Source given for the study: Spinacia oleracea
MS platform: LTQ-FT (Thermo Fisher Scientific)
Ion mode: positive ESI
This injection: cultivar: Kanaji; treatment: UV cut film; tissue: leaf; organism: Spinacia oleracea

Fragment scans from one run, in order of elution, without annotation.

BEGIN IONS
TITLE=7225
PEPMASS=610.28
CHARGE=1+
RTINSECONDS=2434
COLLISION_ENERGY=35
195.11 19
236.24 8
365.20 14
368.21 11
397.21 94
398.22 24
436.07 14
448.22 100
449.28 22
577.25 23
END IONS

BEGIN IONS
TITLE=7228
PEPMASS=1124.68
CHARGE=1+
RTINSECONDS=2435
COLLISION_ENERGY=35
863.46 3
994.53 6
995.53 8
1037.50 4
1038.48 7
1065.59 71
1066.57 100
1067.54 6
1105.60 19
1106.61 25
END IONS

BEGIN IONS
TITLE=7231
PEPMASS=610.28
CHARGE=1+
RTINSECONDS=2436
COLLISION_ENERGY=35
195.15 18
236.18 10
365.19 16
368.21 12
397.24 100
398.29 26
436.17 12
448.17 98
449.18 21
577.21 24
END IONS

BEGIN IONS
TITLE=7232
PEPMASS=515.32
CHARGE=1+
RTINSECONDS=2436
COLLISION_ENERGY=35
231.19 27
279.31 8
313.06 13
315.89 9
340.26 15
347.38 22
367.18 11
419.36 24
461.07 14
497.33 100
END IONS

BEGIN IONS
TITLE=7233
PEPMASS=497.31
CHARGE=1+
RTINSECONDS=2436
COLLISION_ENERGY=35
159.18 7
173.19 10
243.32 10
261.30 19
335.23 100
351.27 12
369.36 15
443.37 21
461.23 15
479.28 25
END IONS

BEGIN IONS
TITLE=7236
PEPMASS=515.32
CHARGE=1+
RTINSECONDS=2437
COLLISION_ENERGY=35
254.07 23
273.45 7
275.26 43
278.35 10
339.40 14
353.43 7
461.53 16
485.27 52
497.29 100
506.82 31
END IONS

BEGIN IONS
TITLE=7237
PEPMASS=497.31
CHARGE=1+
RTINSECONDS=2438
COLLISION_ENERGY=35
173.20 9
243.27 9
261.18 16
327.27 7
335.35 100
351.25 12
369.28 13
443.33 21
461.25 14
479.13 25
END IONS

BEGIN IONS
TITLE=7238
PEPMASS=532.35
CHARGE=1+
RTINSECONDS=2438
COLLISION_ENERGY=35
176.95 12
332.44 11
353.02 100
446.95 69
460.52 9
490.26 10
497.27 26
505.59 11
514.33 6
515.13 27
END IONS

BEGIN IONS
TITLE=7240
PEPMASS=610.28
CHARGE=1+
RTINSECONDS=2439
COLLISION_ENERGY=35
195.11 18
236.18 10
365.19 16
368.13 11
397.21 92
398.31 28
436.07 13
448.19 100
449.24 22
577.28 22
END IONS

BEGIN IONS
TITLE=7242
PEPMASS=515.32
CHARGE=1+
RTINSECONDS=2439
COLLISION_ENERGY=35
285.39 22
335.35 23
339.17 35
350.49 38
367.21 24
387.38 31
461.55 22
479.42 38
496.92 100
497.52 47
END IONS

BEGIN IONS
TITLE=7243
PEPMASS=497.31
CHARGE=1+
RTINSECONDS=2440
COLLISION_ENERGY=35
159.21 8
243.31 8
261.24 21
333.27 7
335.21 100
351.36 14
369.23 17
443.26 25
461.27 18
479.35 22
END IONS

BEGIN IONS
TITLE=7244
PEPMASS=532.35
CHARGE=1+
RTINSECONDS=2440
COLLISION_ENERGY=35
237.17 60
261.18 19
327.17 19
419.52 32
445.46 48
446.97 76
497.22 46
501.42 18
505.15 100
506.11 23
END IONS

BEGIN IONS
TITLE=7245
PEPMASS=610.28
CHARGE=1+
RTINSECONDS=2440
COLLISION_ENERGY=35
195.17 17
236.14 10
365.21 14
368.18 11
397.18 100
398.18 23
436.06 12
448.13 96
449.16 23
577.20 23
END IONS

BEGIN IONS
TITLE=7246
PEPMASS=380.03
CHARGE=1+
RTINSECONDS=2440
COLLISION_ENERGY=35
310.05 10
311.17 44
312.00 100
END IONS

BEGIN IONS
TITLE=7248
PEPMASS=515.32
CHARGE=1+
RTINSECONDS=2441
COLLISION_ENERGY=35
151.34 18
269.01 18
285.50 16
313.16 16
321.32 19
373.49 21
386.93 33
416.76 20
461.59 100
497.26 69
END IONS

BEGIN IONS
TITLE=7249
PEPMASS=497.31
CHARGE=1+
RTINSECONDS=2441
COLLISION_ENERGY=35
243.24 8
261.28 15
317.28 7
327.32 7
335.19 100
351.25 14
369.33 14
443.31 19
461.32 15
479.20 27
END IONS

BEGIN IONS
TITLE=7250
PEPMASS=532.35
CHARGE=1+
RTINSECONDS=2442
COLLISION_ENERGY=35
153.27 21
161.25 30
353.23 78
419.12 23
422.17 12
460.31 33
461.54 14
489.04 53
497.24 100
514.25 44
END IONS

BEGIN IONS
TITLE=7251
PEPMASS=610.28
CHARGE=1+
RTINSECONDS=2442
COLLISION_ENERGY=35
195.10 16
236.12 10
365.20 13
368.17 12
397.20 92
398.21 24
436.16 11
448.24 100
449.20 27
577.23 24
END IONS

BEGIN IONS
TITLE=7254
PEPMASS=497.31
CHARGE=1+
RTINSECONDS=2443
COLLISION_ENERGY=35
173.13 9
261.35 15
303.28 9
327.27 9
335.30 100
351.29 13
369.35 18
443.29 24
461.26 16
479.17 29
END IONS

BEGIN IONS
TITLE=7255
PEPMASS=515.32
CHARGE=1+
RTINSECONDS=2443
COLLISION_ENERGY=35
241.19 27
244.02 33
285.44 56
303.39 27
335.22 29
346.47 35
425.51 44
461.20 41
479.17 57
497.22 100
END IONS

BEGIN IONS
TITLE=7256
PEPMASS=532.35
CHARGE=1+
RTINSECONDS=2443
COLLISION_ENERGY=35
243.55 21
252.27 21
260.95 30
279.21 26
335.38 39
353.10 39
427.77 35
479.17 41
497.20 100
509.25 22
END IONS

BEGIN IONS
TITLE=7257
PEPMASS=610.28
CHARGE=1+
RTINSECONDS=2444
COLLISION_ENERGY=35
195.09 17
236.21 8
365.24 12
368.23 12
397.23 97
398.22 23
436.10 15
448.17 100
449.21 21
577.24 23
END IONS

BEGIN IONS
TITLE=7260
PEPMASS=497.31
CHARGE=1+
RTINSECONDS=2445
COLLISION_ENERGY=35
173.16 8
243.23 8
261.24 18
333.23 7
335.22 100
351.21 13
369.29 13
443.24 19
461.35 17
479.20 23
END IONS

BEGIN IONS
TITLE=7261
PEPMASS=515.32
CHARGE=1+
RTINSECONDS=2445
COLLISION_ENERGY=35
241.44 22
341.25 17
394.89 28
409.50 11
431.30 26
437.17 28
459.50 18
472.42 25
497.27 100
END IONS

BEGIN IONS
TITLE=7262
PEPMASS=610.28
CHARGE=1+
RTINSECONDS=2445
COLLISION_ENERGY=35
195.13 19
365.21 16
368.20 12
397.22 97
398.26 24
436.06 13
448.19 100
449.26 24
577.24 23
578.24 10
END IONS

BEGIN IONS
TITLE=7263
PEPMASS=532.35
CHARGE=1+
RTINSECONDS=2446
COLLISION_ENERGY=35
184.28 43
360.26 44
447.48 51
460.18 57
477.21 48
488.48 100
497.24 56
501.33 61
505.49 50
514.65 46
END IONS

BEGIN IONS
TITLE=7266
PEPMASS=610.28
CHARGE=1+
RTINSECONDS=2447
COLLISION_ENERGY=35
195.12 19
236.11 9
365.24 14
368.12 11
397.23 95
398.27 24
436.08 14
448.21 100
449.27 23
577.21 23
END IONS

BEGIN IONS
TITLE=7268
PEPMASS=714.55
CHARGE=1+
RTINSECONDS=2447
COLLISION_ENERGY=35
224.68 3
329.52 3
361.15 2
478.24 4
534.40 13
551.12 3
599.51 3
691.21 5
696.22 100
696.93 4
END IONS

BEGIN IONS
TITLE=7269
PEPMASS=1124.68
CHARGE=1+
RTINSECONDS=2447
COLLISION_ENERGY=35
863.45 4
864.46 4
994.51 7
995.65 8
1037.60 4
1038.71 7
1065.53 77
1066.55 100
1105.55 17
1106.57 25
END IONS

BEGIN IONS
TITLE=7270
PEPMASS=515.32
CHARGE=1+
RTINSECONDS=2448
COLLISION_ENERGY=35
205.15 19
367.08 19
376.91 27
441.83 18
462.01 20
469.04 23
487.31 16
497.41 100
498.36 19
503.22 29
END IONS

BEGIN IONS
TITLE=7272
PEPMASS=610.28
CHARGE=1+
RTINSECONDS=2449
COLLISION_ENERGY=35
195.12 17
236.18 10
365.25 15
368.11 12
397.22 100
398.27 26
436.17 12
448.14 99
449.24 23
577.21 24
END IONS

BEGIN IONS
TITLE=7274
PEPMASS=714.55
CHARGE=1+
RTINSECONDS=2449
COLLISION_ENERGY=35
262.28 4
311.00 2
502.22 4
516.83 4
534.52 4
535.34 3
551.11 6
624.66 2
696.26 100
697.45 4
END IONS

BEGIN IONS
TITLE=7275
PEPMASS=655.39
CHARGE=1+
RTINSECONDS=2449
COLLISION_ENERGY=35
296.76 19
465.13 24
533.36 30
549.32 51
595.54 23
607.03 13
609.34 34
611.19 14
636.71 99
637.61 100
END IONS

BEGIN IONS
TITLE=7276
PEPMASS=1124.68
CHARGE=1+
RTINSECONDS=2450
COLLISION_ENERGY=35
864.52 3
994.56 5
995.57 9
1037.58 3
1038.59 5
1065.56 47
1066.55 100
1067.51 6
1105.61 12
1106.64 26
END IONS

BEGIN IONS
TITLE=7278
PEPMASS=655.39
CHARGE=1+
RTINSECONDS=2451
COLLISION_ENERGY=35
268.53 73
319.35 29
339.04 68
442.34 40
443.22 50
596.54 54
609.53 58
623.71 75
636.57 64
637.96 100
END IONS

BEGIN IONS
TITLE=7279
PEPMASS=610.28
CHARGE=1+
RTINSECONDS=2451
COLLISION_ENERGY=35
195.09 19
236.25 10
365.23 14
368.18 10
397.24 96
398.24 24
436.14 13
448.16 100
449.21 26
577.19 26
END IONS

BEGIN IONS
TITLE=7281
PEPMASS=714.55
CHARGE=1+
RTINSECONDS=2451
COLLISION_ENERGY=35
407.39 5
477.02 3
516.31 6
533.06 4
534.34 18
551.13 10
638.64 3
646.89 3
660.30 4
696.25 100
END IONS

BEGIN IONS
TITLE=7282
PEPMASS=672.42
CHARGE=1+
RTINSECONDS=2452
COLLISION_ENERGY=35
313.41 100
331.10 27
500.70 21
558.24 31
559.32 45
637.18 45
640.30 18
650.40 31
654.25 50
654.92 24
END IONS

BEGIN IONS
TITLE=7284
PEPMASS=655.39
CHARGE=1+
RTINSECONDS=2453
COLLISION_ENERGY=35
385.83 19
443.17 100
448.31 16
557.64 18
567.39 14
570.56 25
609.11 69
623.15 48
624.13 33
636.98 77
END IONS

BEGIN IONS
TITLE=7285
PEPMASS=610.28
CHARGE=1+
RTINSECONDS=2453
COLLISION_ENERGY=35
195.08 19
236.16 8
365.23 13
368.09 11
397.22 95
398.31 25
436.05 14
448.16 100
449.28 22
577.20 23
END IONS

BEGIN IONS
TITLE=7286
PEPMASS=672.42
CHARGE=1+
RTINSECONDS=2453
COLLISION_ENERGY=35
313.31 62
331.21 100
449.97 18
459.52 21
474.32 32
495.39 18
547.81 21
594.34 47
612.06 29
637.37 35
END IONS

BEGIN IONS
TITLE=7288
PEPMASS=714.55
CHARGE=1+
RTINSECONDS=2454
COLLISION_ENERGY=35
263.30 6
333.11 5
462.41 5
516.33 8
534.41 28
550.36 6
551.06 10
683.67 5
696.31 100
697.20 10
END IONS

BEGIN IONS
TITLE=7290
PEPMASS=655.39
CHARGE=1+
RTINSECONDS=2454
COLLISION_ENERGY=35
407.38 59
426.56 30
448.50 43
467.71 35
488.04 40
539.56 90
606.03 72
623.42 90
625.11 46
636.60 100
END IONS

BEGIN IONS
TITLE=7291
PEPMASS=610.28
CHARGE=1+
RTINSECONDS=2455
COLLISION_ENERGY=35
195.22 19
236.19 10
365.23 13
368.20 12
397.20 100
398.22 23
436.09 15
448.19 100
449.20 21
577.25 23
END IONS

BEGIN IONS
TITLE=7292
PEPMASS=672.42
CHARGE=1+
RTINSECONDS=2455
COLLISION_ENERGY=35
217.28 20
257.33 22
313.35 50
330.98 100
347.34 24
460.26 17
510.52 34
580.16 24
581.41 22
653.64 43
END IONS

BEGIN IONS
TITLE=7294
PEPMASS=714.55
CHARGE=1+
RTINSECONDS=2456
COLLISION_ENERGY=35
262.54 5
519.61 6
534.38 21
551.05 18
553.45 13
652.58 11
653.66 11
678.36 5
696.22 100
697.29 8
END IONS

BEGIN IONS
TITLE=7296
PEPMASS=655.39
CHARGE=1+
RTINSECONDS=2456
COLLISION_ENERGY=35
319.43 34
351.52 20
377.99 14
430.15 26
443.37 19
448.45 13
533.52 18
562.30 25
623.30 84
636.89 100
END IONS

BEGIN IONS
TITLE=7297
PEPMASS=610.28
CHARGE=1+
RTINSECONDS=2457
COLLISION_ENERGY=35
195.11 21
365.22 13
368.20 11
397.20 94
398.30 23
436.15 11
448.14 100
449.20 20
577.21 22
578.23 10
END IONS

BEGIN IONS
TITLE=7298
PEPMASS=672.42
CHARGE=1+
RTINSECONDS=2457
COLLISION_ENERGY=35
313.34 100
331.20 83
491.65 17
492.70 17
559.35 20
580.12 15
612.13 50
629.78 38
637.20 18
640.52 14
END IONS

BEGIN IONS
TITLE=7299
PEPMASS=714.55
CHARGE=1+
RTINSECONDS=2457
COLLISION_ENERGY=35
262.38 2
294.22 3
516.64 6
534.43 11
548.32 4
551.30 7
616.49 7
640.42 5
696.19 100
697.18 7
END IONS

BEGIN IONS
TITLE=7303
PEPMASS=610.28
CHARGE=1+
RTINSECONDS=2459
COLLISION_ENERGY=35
195.09 16
365.24 15
368.19 12
397.20 100
398.23 25
436.06 12
448.16 99
449.18 23
577.21 26
578.27 10
END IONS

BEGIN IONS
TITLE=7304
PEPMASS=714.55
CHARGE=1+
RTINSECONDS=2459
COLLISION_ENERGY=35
504.29 3
516.20 5
534.33 9
652.37 2
669.75 4
679.39 5
696.36 100
697.56 2
END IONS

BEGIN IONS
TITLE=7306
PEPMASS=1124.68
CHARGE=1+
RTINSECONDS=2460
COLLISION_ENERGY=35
863.39 4
994.49 6
995.54 8
1037.54 3
1038.59 7
1065.62 68
1066.57 100
1067.50 4
1105.54 17
1106.58 27
END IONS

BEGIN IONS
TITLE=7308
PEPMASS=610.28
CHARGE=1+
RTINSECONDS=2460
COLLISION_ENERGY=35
195.11 17
365.22 14
368.20 10
397.23 100
398.23 27
436.14 12
448.19 99
449.28 24
577.23 21
578.20 10
END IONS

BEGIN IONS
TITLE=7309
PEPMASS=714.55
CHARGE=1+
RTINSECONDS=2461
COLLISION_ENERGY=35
262.02 3
516.45 2
534.30 12
566.82 3
573.37 4
598.36 3
678.10 2
695.14 3
696.33 100
END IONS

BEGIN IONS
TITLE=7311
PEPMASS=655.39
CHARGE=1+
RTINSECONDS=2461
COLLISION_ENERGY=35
396.57 67
443.26 58
517.80 58
524.99 49
594.75 87
609.15 49
623.16 100
636.74 37
637.49 77
638.89 35
END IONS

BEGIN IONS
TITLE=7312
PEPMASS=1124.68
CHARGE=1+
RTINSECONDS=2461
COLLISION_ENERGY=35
863.49 4
994.57 8
995.56 8
1037.56 5
1038.54 5
1065.56 84
1066.53 100
1067.64 5
1105.57 21
1106.63 24
END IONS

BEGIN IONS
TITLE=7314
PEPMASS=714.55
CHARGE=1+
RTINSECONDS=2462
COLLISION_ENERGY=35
262.14 8
345.36 4
359.79 3
516.40 10
534.28 26
551.40 3
552.82 4
665.90 3
696.41 100
698.43 3
END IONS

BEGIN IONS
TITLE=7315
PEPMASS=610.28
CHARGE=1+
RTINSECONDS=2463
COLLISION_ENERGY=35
195.13 18
365.20 12
368.13 10
397.21 96
398.27 25
436.11 13
448.15 100
449.14 25
577.21 22
578.29 9
END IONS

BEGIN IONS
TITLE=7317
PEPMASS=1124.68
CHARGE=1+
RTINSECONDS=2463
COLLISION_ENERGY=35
864.50 3
994.55 7
995.55 9
1037.61 4
1038.56 6
1065.54 60
1066.53 100
1067.58 7
1105.60 16
1106.63 27
END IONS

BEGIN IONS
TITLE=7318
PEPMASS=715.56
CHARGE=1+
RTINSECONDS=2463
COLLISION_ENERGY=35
366.36 9
444.94 9
447.11 6
488.48 6
517.32 9
553.08 6
574.77 8
617.31 11
670.95 8
697.29 100
END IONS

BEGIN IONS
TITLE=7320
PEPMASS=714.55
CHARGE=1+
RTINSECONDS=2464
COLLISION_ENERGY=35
262.20 3
388.16 3
461.89 3
516.37 3
534.31 11
553.00 5
599.71 3
631.09 4
680.07 2
696.35 100
END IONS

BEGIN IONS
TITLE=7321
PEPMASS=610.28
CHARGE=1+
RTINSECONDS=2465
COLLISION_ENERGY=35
195.13 16
236.27 10
365.23 14
368.19 13
397.16 100
398.21 22
436.11 15
448.13 99
449.20 24
577.23 24
END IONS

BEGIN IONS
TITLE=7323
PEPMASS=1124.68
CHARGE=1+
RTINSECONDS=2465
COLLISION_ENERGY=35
863.39 3
994.53 5
995.54 8
1037.56 3
1038.58 7
1065.59 56
1066.56 100
1067.68 5
1105.55 13
1106.55 27
END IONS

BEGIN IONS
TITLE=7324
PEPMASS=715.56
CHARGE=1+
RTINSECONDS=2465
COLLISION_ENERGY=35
368.43 13
471.50 12
517.55 6
518.54 7
553.45 21
609.16 10
678.96 10
696.33 10
696.96 19
697.57 100
END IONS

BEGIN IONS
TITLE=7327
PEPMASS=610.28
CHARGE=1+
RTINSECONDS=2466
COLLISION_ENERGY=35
195.13 18
365.24 13
368.18 12
397.17 100
398.27 23
436.15 15
448.19 97
449.18 24
577.25 23
578.26 9
END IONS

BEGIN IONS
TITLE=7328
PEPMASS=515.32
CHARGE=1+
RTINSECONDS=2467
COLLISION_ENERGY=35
303.20 42
310.11 34
331.53 49
366.88 80
371.44 53
443.46 44
471.09 39
480.78 87
497.18 100
500.18 48
END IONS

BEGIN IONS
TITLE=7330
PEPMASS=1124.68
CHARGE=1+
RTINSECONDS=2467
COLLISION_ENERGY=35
864.50 4
994.75 5
995.59 7
1037.75 3
1038.63 5
1065.54 51
1066.53 100
1067.55 5
1105.70 13
1106.65 25
END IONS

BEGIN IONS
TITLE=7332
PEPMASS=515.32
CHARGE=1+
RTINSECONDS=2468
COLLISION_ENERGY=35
163.27 12
303.29 17
367.73 43
405.35 10
428.34 11
437.46 13
443.49 13
479.38 9
497.15 100
500.43 17
END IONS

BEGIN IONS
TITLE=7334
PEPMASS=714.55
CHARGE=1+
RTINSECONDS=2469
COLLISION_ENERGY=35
301.39 2
516.30 6
534.43 31
553.26 7
561.92 4
671.58 2
687.87 6
696.26 100
END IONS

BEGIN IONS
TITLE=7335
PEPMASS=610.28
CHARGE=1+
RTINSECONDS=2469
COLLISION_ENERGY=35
195.14 18
236.23 11
365.20 14
368.18 11
397.21 100
398.25 28
436.25 12
448.12 99
449.18 27
577.23 23
END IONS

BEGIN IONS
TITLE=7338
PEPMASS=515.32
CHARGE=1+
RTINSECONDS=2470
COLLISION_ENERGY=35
294.64 10
304.14 22
313.34 29
353.42 19
371.30 9
389.52 14
443.18 21
492.71 22
497.61 100
500.11 24
END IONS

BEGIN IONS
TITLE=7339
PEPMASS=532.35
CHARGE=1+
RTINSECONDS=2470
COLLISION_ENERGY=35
285.14 18
353.41 72
401.09 20
419.63 20
460.27 52
465.16 35
496.43 12
497.52 100
505.64 17
513.91 28
END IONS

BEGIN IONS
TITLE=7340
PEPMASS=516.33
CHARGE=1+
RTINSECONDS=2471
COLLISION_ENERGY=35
262.27 100
336.26 3
458.03 2
498.21 8
END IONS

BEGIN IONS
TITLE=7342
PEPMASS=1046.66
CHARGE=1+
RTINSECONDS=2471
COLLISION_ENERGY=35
727.63 100
END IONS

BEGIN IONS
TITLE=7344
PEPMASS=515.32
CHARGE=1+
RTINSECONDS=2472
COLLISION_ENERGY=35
157.29 36
367.21 17
422.92 100
END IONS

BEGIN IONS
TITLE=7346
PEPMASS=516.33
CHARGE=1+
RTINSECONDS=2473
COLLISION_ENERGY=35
245.28 5
262.27 100
296.40 2
354.57 3
470.46 2
498.18 10
END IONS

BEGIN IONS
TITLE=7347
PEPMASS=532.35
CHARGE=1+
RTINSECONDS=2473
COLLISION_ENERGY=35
261.63 32
353.06 90
403.33 23
446.27 9
447.31 82
473.29 68
501.22 32
505.51 100
515.16 55
END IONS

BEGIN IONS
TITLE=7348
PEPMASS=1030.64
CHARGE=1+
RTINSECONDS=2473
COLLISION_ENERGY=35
512.86 100
899.56 89
END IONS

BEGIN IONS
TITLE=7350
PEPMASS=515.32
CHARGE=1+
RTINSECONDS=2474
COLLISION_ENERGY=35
279.29 32
337.12 23
351.20 74
353.38 100
361.34 28
401.43 28
441.26 34
443.42 72
497.59 90
END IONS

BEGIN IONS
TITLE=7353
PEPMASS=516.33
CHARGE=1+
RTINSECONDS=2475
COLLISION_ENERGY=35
262.34 100
272.47 3
280.70 2
498.48 4
END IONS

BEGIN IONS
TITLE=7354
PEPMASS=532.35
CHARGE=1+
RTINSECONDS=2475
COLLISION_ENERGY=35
261.55 63
335.48 38
353.38 71
385.69 22
447.15 100
459.87 24
476.34 17
489.39 31
END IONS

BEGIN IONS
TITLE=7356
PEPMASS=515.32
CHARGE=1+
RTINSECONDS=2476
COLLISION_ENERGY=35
169.09 22
173.14 21
199.48 20
353.64 20
377.48 19
387.28 18
395.26 28
419.31 39
461.45 32
497.37 100
END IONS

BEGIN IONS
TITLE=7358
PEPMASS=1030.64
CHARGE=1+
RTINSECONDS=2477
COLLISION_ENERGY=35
634.08 100
END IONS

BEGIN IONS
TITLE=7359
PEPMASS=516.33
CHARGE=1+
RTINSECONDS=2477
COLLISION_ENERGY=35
262.30 100
498.34 6
END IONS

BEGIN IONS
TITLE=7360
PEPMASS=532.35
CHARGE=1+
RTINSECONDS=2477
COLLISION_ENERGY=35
261.32 26
353.29 100
447.52 79
490.81 12
500.42 25
505.51 24
514.71 65
END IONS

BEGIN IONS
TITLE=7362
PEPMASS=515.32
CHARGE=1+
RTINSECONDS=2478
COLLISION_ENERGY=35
239.40 29
260.43 36
319.58 34
353.26 100
371.06 11
400.38 79
455.00 25
461.30 74
497.55 50
END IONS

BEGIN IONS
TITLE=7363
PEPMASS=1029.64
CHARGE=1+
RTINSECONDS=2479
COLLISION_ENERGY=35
1010.89 100
END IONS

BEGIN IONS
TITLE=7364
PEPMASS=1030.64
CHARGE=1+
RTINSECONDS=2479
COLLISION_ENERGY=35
849.09 100
END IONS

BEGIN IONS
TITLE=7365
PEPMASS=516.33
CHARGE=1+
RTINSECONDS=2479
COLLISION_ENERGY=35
245.30 3
262.29 100
END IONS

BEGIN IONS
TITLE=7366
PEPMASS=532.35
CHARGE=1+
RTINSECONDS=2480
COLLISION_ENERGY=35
273.16 37
353.32 50
386.80 31
437.39 63
446.69 34
447.38 78
473.50 46
486.05 28
490.33 44
505.15 100
END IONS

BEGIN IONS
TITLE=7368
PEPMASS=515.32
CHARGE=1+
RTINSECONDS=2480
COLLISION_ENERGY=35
261.38 100
319.27 23
328.79 35
371.36 61
387.31 62
416.43 44
441.90 47
473.26 69
END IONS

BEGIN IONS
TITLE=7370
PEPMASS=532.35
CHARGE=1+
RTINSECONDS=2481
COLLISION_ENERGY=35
243.16 44
261.04 23
303.47 20
335.06 46
355.70 38
419.20 33
447.34 60
501.23 31
501.96 37
505.18 100
END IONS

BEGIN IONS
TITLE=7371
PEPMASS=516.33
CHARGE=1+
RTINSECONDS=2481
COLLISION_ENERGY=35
175.18 5
245.30 7
262.29 100
498.24 5
END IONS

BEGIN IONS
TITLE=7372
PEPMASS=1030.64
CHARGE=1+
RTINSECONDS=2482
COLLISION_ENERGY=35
986.29 100
END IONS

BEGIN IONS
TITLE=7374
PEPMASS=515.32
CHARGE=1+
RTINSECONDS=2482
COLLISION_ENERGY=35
341.57 17
364.42 19
369.51 13
375.48 29
419.32 20
432.36 24
443.33 15
479.35 56
496.30 17
497.35 100
END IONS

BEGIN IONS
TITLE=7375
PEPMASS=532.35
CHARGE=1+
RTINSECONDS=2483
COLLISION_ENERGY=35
288.94 15
335.35 13
353.16 17
405.31 100
423.23 24
447.57 25
477.24 13
497.45 24
505.31 33
518.04 26
END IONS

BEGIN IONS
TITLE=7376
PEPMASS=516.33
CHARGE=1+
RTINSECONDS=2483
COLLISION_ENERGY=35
245.30 3
262.24 100
310.38 2
353.39 2
371.90 3
498.25 14
END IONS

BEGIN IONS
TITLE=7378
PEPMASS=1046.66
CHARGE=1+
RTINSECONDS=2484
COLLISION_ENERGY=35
866.43 100
934.29 67
1019.26 22
END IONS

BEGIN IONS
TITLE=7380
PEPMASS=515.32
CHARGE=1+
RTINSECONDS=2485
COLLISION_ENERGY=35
261.35 52
289.51 54
351.43 63
368.14 36
430.80 38
437.22 56
461.53 20
479.40 48
497.11 100
497.92 37
END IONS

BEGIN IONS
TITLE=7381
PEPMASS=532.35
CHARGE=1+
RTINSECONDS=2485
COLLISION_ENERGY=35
243.42 28
261.28 21
353.28 92
369.35 50
405.34 59
422.99 41
423.59 12
447.29 15
497.10 100
514.84 41
END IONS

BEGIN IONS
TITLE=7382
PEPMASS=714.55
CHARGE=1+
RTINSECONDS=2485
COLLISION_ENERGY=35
262.39 3
516.40 7
534.31 26
573.44 4
696.37 100
698.55 3
END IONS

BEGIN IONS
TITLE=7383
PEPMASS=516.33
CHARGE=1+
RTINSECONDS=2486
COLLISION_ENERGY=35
205.33 2
245.26 6
262.34 100
296.35 5
346.99 3
354.30 4
372.22 3
377.11 4
419.51 2
498.37 12
END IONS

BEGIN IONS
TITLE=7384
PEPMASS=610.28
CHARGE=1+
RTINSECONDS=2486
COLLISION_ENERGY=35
195.11 16
236.16 9
365.28 12
368.14 10
397.22 93
398.21 23
436.13 13
448.18 100
449.28 22
577.20 23
END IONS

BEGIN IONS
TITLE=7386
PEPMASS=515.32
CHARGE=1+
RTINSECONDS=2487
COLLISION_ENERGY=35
157.15 9
172.21 14
294.15 10
341.38 12
353.24 19
368.36 18
395.14 7
437.21 21
441.32 11
497.34 100
END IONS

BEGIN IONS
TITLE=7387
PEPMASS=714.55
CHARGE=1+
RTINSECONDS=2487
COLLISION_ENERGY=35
292.19 3
425.35 4
440.17 3
516.27 4
533.77 3
534.56 10
535.19 6
639.85 4
696.26 100
END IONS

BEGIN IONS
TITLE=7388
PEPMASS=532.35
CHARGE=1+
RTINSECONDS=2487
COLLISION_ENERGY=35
231.35 37
351.22 52
353.46 64
369.23 45
387.30 66
388.31 52
405.19 73
423.25 65
497.40 100
514.29 42
END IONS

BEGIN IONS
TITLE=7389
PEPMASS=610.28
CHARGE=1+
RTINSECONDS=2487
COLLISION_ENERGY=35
195.11 18
236.17 9
365.23 14
368.21 10
397.25 97
398.23 24
436.06 15
448.15 100
449.18 23
577.16 24
END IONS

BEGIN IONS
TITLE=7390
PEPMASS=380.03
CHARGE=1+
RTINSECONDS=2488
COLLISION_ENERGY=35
310.08 9
311.17 34
311.94 100
END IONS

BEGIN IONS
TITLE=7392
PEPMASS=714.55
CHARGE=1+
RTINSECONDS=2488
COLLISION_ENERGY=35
516.37 6
534.36 14
696.35 100
END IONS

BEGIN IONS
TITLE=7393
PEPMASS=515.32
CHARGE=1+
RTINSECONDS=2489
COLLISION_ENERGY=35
187.30 20
245.27 36
250.97 50
341.31 34
353.32 16
385.73 51
388.24 24
400.16 25
479.16 30
497.30 100
END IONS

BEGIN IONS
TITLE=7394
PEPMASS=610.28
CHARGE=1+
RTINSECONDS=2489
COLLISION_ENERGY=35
195.16 17
365.23 10
368.22 10
397.21 98
398.27 23
436.09 13
448.14 100
449.16 23
577.16 19
578.25 9
END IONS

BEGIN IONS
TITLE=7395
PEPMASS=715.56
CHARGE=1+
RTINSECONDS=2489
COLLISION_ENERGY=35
503.21 15
517.82 13
534.42 20
535.28 47
543.28 27
553.14 50
607.15 12
696.46 17
697.38 100
698.19 15
END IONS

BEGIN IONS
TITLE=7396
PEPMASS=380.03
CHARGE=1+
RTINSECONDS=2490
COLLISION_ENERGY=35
310.00 12
311.19 63
311.97 100
END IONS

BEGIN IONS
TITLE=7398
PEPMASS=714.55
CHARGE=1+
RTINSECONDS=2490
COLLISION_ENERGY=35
262.20 2
516.59 4
534.37 19
696.21 100
697.00 4
END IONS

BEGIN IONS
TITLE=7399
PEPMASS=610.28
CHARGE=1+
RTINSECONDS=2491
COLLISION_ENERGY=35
195.11 19
365.22 14
368.20 12
397.19 95
398.22 21
436.14 12
448.15 100
449.16 22
577.26 22
578.26 8
END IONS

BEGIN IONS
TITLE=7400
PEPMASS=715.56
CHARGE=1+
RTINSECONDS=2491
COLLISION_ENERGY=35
413.22 33
535.27 12
540.59 12
558.98 25
592.68 13
609.29 9
610.02 14
643.47 9
696.59 25
697.40 100
END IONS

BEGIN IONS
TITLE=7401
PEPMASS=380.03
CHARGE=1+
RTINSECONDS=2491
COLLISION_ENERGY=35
309.97 7
310.98 26
311.95 100
END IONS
